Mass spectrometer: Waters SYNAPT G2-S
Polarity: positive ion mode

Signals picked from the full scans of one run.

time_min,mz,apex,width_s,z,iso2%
13.15,613.556,4.9e2,3,-,-
13.15,799.571,3.8e2,2,-,-
13.15,969.732,3.1e2,7,-,-
13.15,284.297,2.5e2,2,-,-
13.15,938.741,2.2e2,2,-,-
13.16,738.627,4.5e2,11,-,-
13.16,162.063,3.5e2,2,-,-
13.16,483.371,2.9e2,3,-,-
13.16,535.398,2.6e2,2,-,-
13.16,955.680,2.3e2,3,-,-
13.16,551.497,5.4e2,4,-,-
13.16,282.280,4.5e2,5,-,-
13.16,773.620,2.7e2,2,-,-
13.16,942.716,2.6e2,2,-,-
13.16,415.320,2.5e2,2,-,-
13.16,954.739,4.9e2,1,1,-
13.16,925.709,4.8e2,14,-,-
13.16,953.753,4.3e2,3,-,-
13.16,339.288,3.9e2,5,-,-
13.16,910.724,3.7e2,12,-,-
13.16,826.558,2.9e2,2,-,-
13.16,467.300,2.8e2,1,-,-
13.17,589.481,5.5e2,8,-,-
13.17,716.537,4.1e2,4,-,-
13.17,491.367,3.8e2,2,-,-
13.17,327.232,3.7e2,8,-,-
13.17,649.302,3.5e2,3,-,-
13.17,663.460,3.1e2,4,-,-
13.17,367.336,2.8e2,3,-,-
13.17,749.502,2.7e2,3,-,-
13.17,717.550,2.6e2,2,-,-
13.17,975.698,2.5e2,2,-,-
13.17,792.667,5.8e2,8,-,-
13.17,926.687,5.0e2,2,-,-
13.17,643.561,4.6e2,1,-,-
13.17,937.574,4.5e2,9,-,-
13.17,617.550,4.0e2,8,-,-
13.17,443.336,3.8e2,4,-,-
13.17,951.728,3.3e2,3,-,-
13.17,170.129,2.4e2,4,-,-
13.17,519.399,2.4e2,1,-,-
13.17,789.586,2.3e2,3,-,-
13.17,783.610,2.2e2,2,-,-
13.18,599.500,4.5e2,12,-,-
13.18,871.733,3.8e2,3,-,-
13.18,887.722,3.6e2,3,-,-
13.18,284.294,3.3e2,2,-,-
13.18,640.583,3.3e2,8,-,-
13.18,928.541,3.2e2,2,-,-
13.18,761.591,2.9e2,2,-,-
13.18,901.702,2.6e2,3,1,-
13.18,523.402,2.5e2,2,-,-
13.18,900.675,2.5e2,2,-,-
13.18,615.496,5.6e2,9,-,-
13.18,843.603,4.6e2,3,-,-
13.18,469.390,4.3e2,7,-,-
13.18,716.522,3.8e2,3,-,-
13.18,814.601,3.4e2,1,-,-
13.18,361.331,3.0e2,4,-,-
13.18,354.285,3.0e2,2,-,-
13.18,614.558,2.2e2,2,-,-
13.18,369.347,4.4e2,1,-,-
13.18,838.554,4.0e2,2,-,-
13.18,494.394,3.7e2,4,-,-
13.18,899.684,3.6e2,3,-,-
13.18,451.365,3.2e2,4,-,-
13.18,794.675,2.7e2,2,-,-
13.18,371.324,2.7e2,3,-,-
13.18,428.036,2.2e2,4,-,-
13.19,930.747,5.8e2,2,-,-
13.19,912.724,5.6e2,2,-,-
13.19,111.092,4.5e2,23,-,-
13.19,760.579,3.8e2,4,-,-
13.19,715.549,2.6e2,3,-,-
13.19,281.250,2.3e2,2,-,-
13.19,297.241,4.2e2,6,-,-
13.19,953.720,4.2e2,3,-,-
13.19,383.310,4.1e2,5,-,-
13.19,885.707,3.6e2,5,-,-
13.19,601.474,3.2e2,4,-,-
13.19,944.709,3.1e2,1,-,-
13.19,813.613,2.8e2,5,-,-
13.19,517.368,2.7e2,2,-,-
13.19,655.308,2.2e2,6,-,-
13.20,427.307,4.1e2,14,-,-
13.20,133.086,4.0e2,6,-,-
13.20,787.595,3.9e2,1,-,-
13.20,592.539,3.4e2,21,-,-
13.20,604.599,3.3e2,16,-,-
13.20,373.273,2.6e2,2,-,-
13.20,961.739,2.4e2,3,-,-
13.20,451.361,5.7e2,10,-,-
13.20,465.356,4.9e2,3,-,-
13.20,941.699,4.2e2,4,-,-
13.20,679.561,3.8e2,2,-,-
13.20,491.375,3.0e2,11,-,-
13.20,342.308,2.8e2,3,-,-
13.20,984.714,2.5e2,1,-,-
13.20,814.548,4.5e2,2,-,-
13.20,954.740,3.2e2,10,-,-
13.20,957.689,2.9e2,4,-,-
13.20,399.246,2.9e2,2,-,-
13.20,629.599,2.6e2,2,-,-
13.20,717.531,2.5e2,5,-,-
13.20,415.322,2.3e2,3,-,-
13.20,973.686,2.2e2,4,-,-
13.21,301.285,5.2e2,3,-,-
13.21,408.339,4.1e2,3,-,-
13.21,614.486,4.0e2,8,-,-
13.21,435.367,3.9e2,14,-,-
13.21,628.499,3.6e2,6,-,-
13.21,717.555,3.6e2,5,-,-
13.21,939.684,3.0e2,6,-,-
13.21,959.707,2.6e2,3,-,-
13.21,812.624,2.2e2,3,-,-
13.21,385.294,4.9e2,8,-,-
13.21,124.965,4.3e2,26,-,-
13.21,597.330,3.6e2,5,-,-
13.21,651.527,3.3e2,3,-,-
13.21,458.349,3.3e2,5,-,-
13.21,931.744,2.9e2,3,-,-
13.21,884.700,2.9e2,5,-,-
13.21,603.591,2.7e2,7,-,-
13.22,413.261,4.2e2,5,-,-
13.22,813.591,3.9e2,14,-,-
13.22,640.629,2.7e2,3,-,-
13.23,773.529,4.2e2,3,-,-
13.23,519.405,3.8e2,6,-,-
13.23,343.295,3.8e2,17,-,-
13.23,776.569,2.9e2,3,-,-
13.23,967.725,2.8e2,3,-,-
13.23,479.374,2.3e2,3,-,-
13.24,765.636,3.9e2,2,-,-
13.24,951.726,2.8e2,5,-,-
13.24,799.642,2.5e2,3,-,-
13.25,912.741,4.0e2,5,-,-
13.25,887.557,3.8e2,20,-,-
13.25,945.782,3.1e2,4,1,-
13.25,963.805,3.1e2,5,-,-
13.25,954.721,2.9e2,2,-,-
13.25,886.546,2.2e2,5,-,-
13.25,368.425,5.2e2,1,-,-
13.25,607.561,4.6e2,4,-,-
13.25,605.472,4.4e2,4,-,-
13.25,570.458,3.3e2,4,-,-
13.25,926.714,3.2e2,5,-,-
13.25,761.577,3.0e2,2,-,-
13.25,943.765,2.7e2,2,-,-
13.25,617.510,2.2e2,2,-,-
13.25,790.653,4.0e2,15,-,-
13.25,732.549,3.9e2,3,-,-
13.25,195.122,3.6e2,16,-,-
13.25,924.693,3.1e2,6,-,-
13.25,652.537,2.8e2,5,-,-
13.25,383.310,2.3e2,4,-,-
13.26,393.297,5.3e2,9,-,-
13.26,883.701,3.8e2,5,-,-
13.26,597.487,3.6e2,6,-,-
13.26,788.584,3.4e2,8,1,-
13.26,329.316,2.9e2,2,-,-
13.26,843.587,2.8e2,2,-,-
13.26,345.247,2.6e2,3,-,-
13.26,399.252,2.3e2,3,-,-
13.26,576.571,4.5e2,2,-,-
13.26,813.551,4.3e2,3,-,-
13.26,945.721,3.9e2,3,-,-
13.26,793.673,3.8e2,7,-,-
13.26,354.282,3.2e2,1,-,-
13.26,631.492,3.0e2,4,-,-
13.26,688.155,2.9e2,7,-,-
13.26,887.569,2.9e2,3,-,-
13.26,826.567,2.8e2,3,-,-
13.26,799.574,2.4e2,2,-,-
13.26,642.518,2.2e2,2,-,-
13.26,672.522,4.9e2,7,-,-
13.26,685.511,3.5e2,5,-,-
13.26,124.088,3.4e2,12,-,-
13.26,452.392,3.0e2,7,-,-
13.26,953.753,2.8e2,2,-,-
13.26,952.720,2.7e2,2,-,-
13.26,899.689,2.5e2,6,-,-
13.27,760.577,3.7e2,9,-,-
13.27,187.145,3.3e2,3,-,-
13.27,325.212,3.2e2,5,-,-
13.27,769.594,3.0e2,2,-,-
13.27,592.538,2.7e2,3,-,-
13.27,869.715,2.7e2,2,-,-
13.27,840.636,2.7e2,6,-,-
13.27,907.691,2.2e2,6,-,-
13.28,933.551,5.4e2,9,-,-
13.28,788.544,4.3e2,9,-,-
13.28,284.295,4.0e2,10,-,-
13.28,413.268,3.7e2,2,-,-
13.28,670.555,2.8e2,3,-,-
13.28,372.347,5.4e2,8,-,-
13.28,716.552,5.3e2,7,-,-
13.28,772.618,5.0e2,3,-,-
13.28,540.448,4.2e2,17,-,-
13.28,491.373,4.0e2,6,-,-
13.28,576.506,3.9e2,16,-,-
